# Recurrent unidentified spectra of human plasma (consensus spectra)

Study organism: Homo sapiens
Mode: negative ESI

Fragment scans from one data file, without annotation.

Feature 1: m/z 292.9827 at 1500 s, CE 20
78.9591:1
92.9958:2
130.9925:2
142.9924:3
242.9859:4
292.9827:100

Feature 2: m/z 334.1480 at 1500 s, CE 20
288.1061:8
289.1090:1
289.2532:1
291.2692:1
334.1478:100

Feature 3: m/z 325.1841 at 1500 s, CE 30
183.0119:2
281.2486:1
325.1840:100

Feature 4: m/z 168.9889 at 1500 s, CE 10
125.0966:3
128.0246:1
168.9890:100

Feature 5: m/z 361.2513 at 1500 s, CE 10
315.2536:5
317.1757:7
317.2845:5
325.2745:52
326.2700:3
326.2775:2
361.2505:100

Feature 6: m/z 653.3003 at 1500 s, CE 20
83.0503:2
125.0971:1
173.0822:1
303.2327:1
606.5799:1
653.2997:100

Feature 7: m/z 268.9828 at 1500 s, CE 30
118.9926:100
126.9051:37
224.8957:10
268.9828:18

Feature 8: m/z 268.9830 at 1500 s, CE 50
68.9956:11
118.9927:82
126.9051:100

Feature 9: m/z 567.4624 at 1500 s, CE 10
508.3394:1
567.4620:100

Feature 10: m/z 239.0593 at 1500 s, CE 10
223.0278:100
224.0277:13
239.0584:22

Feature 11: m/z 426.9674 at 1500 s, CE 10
426.3299:1
426.9669:100

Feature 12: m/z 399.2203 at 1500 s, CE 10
398.2064:1
398.2339:1
398.2977:1
398.3353:1
399.2200:100
399.2486:1
399.3105:1
